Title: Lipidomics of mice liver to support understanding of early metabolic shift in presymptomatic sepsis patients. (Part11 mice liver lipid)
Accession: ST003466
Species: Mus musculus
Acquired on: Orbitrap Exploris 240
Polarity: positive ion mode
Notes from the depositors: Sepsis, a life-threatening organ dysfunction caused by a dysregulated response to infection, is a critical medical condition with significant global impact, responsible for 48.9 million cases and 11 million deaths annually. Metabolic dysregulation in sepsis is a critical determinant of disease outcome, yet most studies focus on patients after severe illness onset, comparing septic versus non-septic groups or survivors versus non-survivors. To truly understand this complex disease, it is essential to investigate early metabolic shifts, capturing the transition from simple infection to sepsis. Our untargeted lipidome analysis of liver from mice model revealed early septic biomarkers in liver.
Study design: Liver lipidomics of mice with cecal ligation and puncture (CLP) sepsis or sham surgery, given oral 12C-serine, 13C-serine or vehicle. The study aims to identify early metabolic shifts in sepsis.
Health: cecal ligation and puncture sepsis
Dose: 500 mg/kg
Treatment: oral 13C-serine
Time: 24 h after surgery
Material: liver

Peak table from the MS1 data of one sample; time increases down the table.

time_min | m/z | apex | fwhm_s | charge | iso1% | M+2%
13.26 | 767.676 | 4.6e5 | 8 | - | - | -
13.26 | 839.993 | 4.5e5 | 4 | - | - | -
13.26 | 834.238 | 4.5e5 | 8 | - | - | -
13.26 | 758.057 | 4.4e5 | 10 | - | - | -
13.26 | 763.187 | 4.4e5 | 5 | - | - | -
13.26 | 1125.832 | 4.3e5 | 8 | - | - | -
13.26 | 438.379 | 4.0e5 | 20 | - | - | -
13.26 | 827.234 | 3.6e5 | 6 | - | - | -
13.26 | 836.367 | 2.8e5 | 6 | - | - | -
13.27 | 790.583 | 8.7e5 | 9 | - | - | -
13.27 | 810.599 | 8.6e5 | 15 | 2 | 53 | -
13.27 | 756.560 | 7.2e5 | 6 | - | - | -
13.27 | 861.632 | 6.8e5 | 10 | - | - | -
13.27 | 810.720 | 6.2e5 | 7 | - | - | -
13.27 | 785.461 | 6.1e5 | 13 | - | - | -
13.27 | 836.114 | 5.9e5 | 8 | - | - | -
13.27 | 761.341 | 5.8e5 | 5 | - | - | -
13.27 | 796.087 | 5.8e5 | 14 | - | - | -
13.27 | 803.341 | 5.2e5 | 6 | - | - | -
13.27 | 783.326 | 5.1e5 | 11 | - | - | -
13.27 | 915.677 | 5.1e5 | 9 | - | - | -
13.27 | 841.613 | 5.1e5 | 7 | - | - | -
13.27 | 749.888 | 5.0e5 | 7 | - | - | -
13.27 | 764.894 | 5.0e5 | 9 | - | - | -
13.27 | 772.903 | 4.8e5 | 7 | - | - | -
13.27 | 740.325 | 4.8e5 | 5 | - | - | -
13.27 | 783.694 | 4.7e5 | 10 | - | - | -
13.27 | 829.107 | 4.7e5 | 5 | - | - | -
13.27 | 808.719 | 4.6e5 | 7 | - | - | -
13.27 | 660.556 | 4.4e5 | 3 | - | - | -
13.27 | 841.494 | 4.3e5 | 8 | - | - | -
13.27 | 785.077 | 4.2e5 | 11 | - | - | -
13.27 | 915.881 | 4.0e5 | 3 | - | - | -
13.27 | 770.818 | 4.0e5 | 3 | - | - | -
13.27 | 1140.340 | 4.0e5 | 8 | - | - | -
13.27 | 821.728 | 4.0e5 | 4 | - | - | -
13.27 | 916.083 | 3.7e5 | 3 | - | - | -
13.27 | 770.445 | 3.7e5 | 5 | - | - | -
13.27 | 743.437 | 3.4e5 | 7 | 3 | 153 | -
13.27 | 761.674 | 3.4e5 | 3 | - | - | -
13.27 | 740.436 | 3.3e5 | 5 | - | - | -
13.27 | 882.503 | 2.6e5 | 4 | - | - | -
13.28 | 785.581 | 9.1e5 | 8 | - | - | -
13.28 | 823.606 | 7.3e5 | 5 | - | - | -
13.28 | 815.975 | 7.3e5 | 4 | 2 | 60 | -
13.28 | 823.355 | 7.1e5 | 6 | - | - | -
13.28 | 805.095 | 6.9e5 | 11 | - | - | -
13.28 | 776.074 | 6.6e5 | 12 | - | - | -
13.28 | 780.909 | 6.4e5 | 4 | - | - | -
13.28 | 751.555 | 6.4e5 | 13 | - | - | -
13.28 | 822.603 | 6.1e5 | 7 | - | - | -
13.28 | 762.895 | 5.7e5 | 5 | 3 | 70 | -
13.28 | 803.472 | 5.7e5 | 7 | - | - | -
13.28 | 665.512 | 5.5e5 | 3 | - | - | -
13.28 | 836.239 | 5.5e5 | 5 | - | - | -
13.28 | 750.108 | 5.4e5 | 6 | - | - | -
13.28 | 767.788 | 5.2e5 | 8 | - | - | -
13.28 | 756.668 | 5.2e5 | 5 | - | - | -
13.28 | 817.854 | 5.0e5 | 4 | - | - | -
13.28 | 780.797 | 5.0e5 | 5 | - | - | -
13.28 | 746.887 | 5.0e5 | 12 | - | - | -
13.28 | 894.660 | 5.0e5 | 7 | - | - | -
13.28 | 819.725 | 4.9e5 | 7 | - | - | -
13.28 | 797.964 | 4.8e5 | 6 | - | - | -
13.28 | 821.478 | 4.7e5 | 7 | - | - | -
13.28 | 779.449 | 4.6e5 | 4 | - | - | -
13.28 | 777.830 | 4.3e5 | 5 | - | - | -
13.28 | 756.897 | 4.1e5 | 5 | 1 | 76 | -
13.28 | 783.078 | 4.0e5 | 12 | - | - | -
13.28 | 751.664 | 3.9e5 | 5 | - | - | -
13.28 | 830.862 | 3.7e5 | 3 | - | - | -
13.28 | 854.628 | 3.7e5 | 5 | - | - | -
13.28 | 837.866 | 3.7e5 | 10 | - | - | -
13.28 | 752.431 | 3.5e5 | 7 | - | - | -
13.28 | 1140.595 | 3.5e5 | 7 | - | - | -
13.28 | 1045.206 | 3.3e5 | 3 | - | - | -
13.28 | 802.966 | 3.2e5 | 5 | - | - | -
13.28 | 845.495 | 3.0e5 | 5 | - | - | -
13.29 | 825.106 | 8.5e5 | 3 | - | - | -
13.29 | 681.484 | 8.2e5 | 21 | - | - | -
13.29 | 817.603 | 8.0e5 | 10 | - | - | -
13.29 | 792.459 | 7.6e5 | 10 | - | - | -
13.29 | 832.488 | 7.4e5 | 6 | - | - | -
13.29 | 818.563 | 7.1e5 | 5 | - | - | -
13.29 | 793.584 | 7.1e5 | 6 | - | - | -
13.29 | 872.681 | 6.4e5 | 5 | 1 | 65 | -
13.29 | 832.611 | 6.3e5 | 9 | - | - | -
13.29 | 769.456 | 5.9e5 | 7 | - | - | -
13.29 | 787.134 | 5.7e5 | 7 | 3 | 74 | -
13.29 | 787.246 | 5.7e5 | 5 | - | - | -
13.29 | 763.117 | 5.5e5 | 9 | - | - | -
13.29 | 769.347 | 5.4e5 | 7 | 3 | 77 | -
13.29 | 1154.852 | 5.2e5 | 5 | - | - | -
13.29 | 776.018 | 4.9e5 | 7 | - | - | -
13.29 | 780.685 | 4.9e5 | 8 | - | - | -
13.29 | 748.218 | 4.8e5 | 8 | - | - | -
13.29 | 825.231 | 4.8e5 | 10 | - | - | -
13.29 | 828.733 | 4.6e5 | 7 | - | - | -
13.29 | 803.092 | 4.5e5 | 7 | - | - | -
13.29 | 785.203 | 4.5e5 | 8 | - | - | -
13.29 | 828.984 | 4.4e5 | 5 | - | - | -
13.29 | 758.223 | 4.4e5 | 7 | - | - | -
13.29 | 768.008 | 4.4e5 | 5 | - | - | -
13.29 | 753.332 | 4.4e5 | 5 | - | - | -
13.29 | 992.737 | 4.3e5 | 11 | - | - | -
13.29 | 843.243 | 4.1e5 | 5 | - | - | -
13.29 | 865.576 | 3.9e5 | 5 | - | - | -
13.29 | 1169.613 | 3.9e5 | 5 | - | - | -
13.29 | 886.695 | 3.7e5 | 5 | - | - | -
13.29 | 738.657 | 3.6e5 | 5 | - | - | -
13.29 | 1155.105 | 3.5e5 | 8 | - | - | -
13.29 | 847.246 | 3.4e5 | 5 | - | - | -
13.31 | 844.647 | 1.3e6 | 6 | 1 | 63 | -
13.31 | 900.708 | 1.1e6 | 6 | 1 | 62 | -
13.31 | 849.598 | 9.1e5 | 5 | 1 | 70 | -
13.31 | 759.563 | 9.1e5 | 14 | - | - | -
13.31 | 801.589 | 8.2e5 | 14 | - | - | -
13.31 | 770.901 | 7.9e5 | 3 | - | - | -
13.31 | 793.695 | 7.4e5 | 4 | - | - | -
13.31 | 766.236 | 6.9e5 | 9 | - | - | -
13.31 | 826.982 | 6.8e5 | 4 | - | - | -
13.31 | 782.466 | 6.8e5 | 5 | - | - | -
13.31 | 830.733 | 6.6e5 | 8 | - | - | -
13.31 | 839.618 | 6.0e5 | 7 | - | - | -
13.31 | 939.098 | 5.6e5 | 5 | - | - | -
13.31 | 746.661 | 5.6e5 | 4 | - | - | -
13.31 | 774.456 | 5.6e5 | 6 | - | - | -
13.31 | 812.223 | 5.6e5 | 4 | - | - | -
13.31 | 857.634 | 5.5e5 | 17 | - | - | -
13.31 | 826.608 | 5.4e5 | 8 | 1 | 65 | -
13.31 | 817.978 | 5.4e5 | 7 | - | - | -
13.31 | 798.476 | 5.2e5 | 7 | - | - | -
13.31 | 832.236 | 5.1e5 | 8 | 2 | 72 | -
13.31 | 792.250 | 5.1e5 | 5 | - | - | -
13.31 | 817.725 | 5.0e5 | 4 | - | - | -
13.31 | 748.441 | 5.0e5 | 7 | - | - | -
13.31 | 758.002 | 5.0e5 | 7 | - | - | -
13.31 | 771.014 | 4.9e5 | 6 | - | - | -
13.31 | 816.597 | 4.7e5 | 5 | - | - | -
13.31 | 1169.365 | 4.7e5 | 7 | - | - | -
13.31 | 766.121 | 4.7e5 | 8 | 3 | 107 | -
13.31 | 835.867 | 4.6e5 | 7 | - | - | -
13.31 | 843.496 | 4.5e5 | 6 | - | - | -
13.31 | 792.088 | 4.4e5 | 7 | - | - | -
13.31 | 764.779 | 4.4e5 | 7 | - | - | -
13.31 | 808.261 | 4.2e5 | 7 | - | - | -
13.31 | 852.625 | 4.2e5 | 8 | - | - | -
13.31 | 741.993 | 4.2e5 | 8 | - | - | -
13.31 | 741.882 | 4.2e5 | 7 | - | - | -
13.31 | 837.993 | 4.1e5 | 5 | - | - | -
13.31 | 782.354 | 4.0e5 | 6 | 3 | 80 | -
13.31 | 775.792 | 4.0e5 | 7 | 3 | 78 | -
13.31 | 927.689 | 3.9e5 | 10 | - | - | -
13.31 | 843.371 | 3.9e5 | 5 | - | - | -
13.31 | 766.009 | 3.9e5 | 7 | 3 | 115 | -
13.31 | 769.234 | 3.8e5 | 7 | 3 | 190 | -
13.31 | 845.120 | 3.7e5 | 11 | - | - | -
13.31 | 830.487 | 3.6e5 | 7 | - | - | -
13.31 | 859.880 | 3.6e5 | 5 | - | - | -
13.31 | 815.849 | 3.5e5 | 3 | - | - | -
13.31 | 744.994 | 3.4e5 | 3 | - | - | -
13.31 | 854.502 | 3.3e5 | 5 | - | - | -
13.31 | 865.136 | 3.2e5 | 7 | - | - | -
13.31 | 857.755 | 3.2e5 | 4 | - | - | -
13.31 | 740.103 | 3.0e5 | 4 | - | - | -
13.31 | 844.872 | 3.0e5 | 7 | - | - | -
13.31 | 754.054 | 2.6e5 | 7 | - | - | -
13.32 | 777.575 | 8.6e5 | 7 | - | - | -
13.32 | 788.576 | 7.8e5 | 6 | - | - | -
13.32 | 806.599 | 7.2e5 | 5 | - | - | -
13.32 | 764.571 | 7.1e5 | 15 | - | - | -
13.32 | 772.682 | 7.1e5 | 6 | - | - | -
13.32 | 783.911 | 6.0e5 | 7 | - | - | -
13.32 | 826.859 | 5.9e5 | 7 | - | - | -
13.32 | 811.602 | 5.5e5 | 16 | - | - | -
13.32 | 813.976 | 5.4e5 | 4 | - | - | -
13.32 | 821.354 | 5.4e5 | 9 | - | - | -
13.32 | 794.208 | 5.0e5 | 7 | - | - | -
13.32 | 950.705 | 5.0e5 | 6 | - | - | -
13.32 | 777.458 | 4.8e5 | 8 | - | - | -
13.32 | 784.022 | 4.8e5 | 6 | - | - | -
13.32 | 801.467 | 4.7e5 | 8 | - | - | -
13.32 | 837.741 | 4.7e5 | 7 | - | - | -
13.32 | 788.688 | 4.7e5 | 3 | 3 | 94 | -
13.32 | 787.024 | 4.7e5 | 5 | 3 | 105 | -
13.32 | 788.914 | 4.7e5 | 5 | - | - | -
13.32 | 939.300 | 4.7e5 | 7 | - | - | -
13.32 | 785.914 | 4.7e5 | 5 | - | - | -
13.32 | 848.746 | 4.5e5 | 8 | - | - | -
13.32 | 859.508 | 4.3e5 | 4 | - | - | -
13.32 | 795.030 | 4.2e5 | 6 | - | - | -
13.32 | 859.754 | 4.2e5 | 5 | - | - | -
13.32 | 879.647 | 3.9e5 | 5 | - | - | -
13.32 | 845.244 | 3.9e5 | 6 | - | - | -
13.32 | 756.445 | 3.8e5 | 6 | - | - | -
13.32 | 841.370 | 3.7e5 | 5 | - | - | -
13.32 | 881.650 | 3.6e5 | 3 | - | - | -
13.32 | 800.038 | 3.6e5 | 5 | - | - | -
13.32 | 904.671 | 3.6e5 | 10 | - | - | -
13.32 | 839.866 | 3.3e5 | 6 | - | - | -
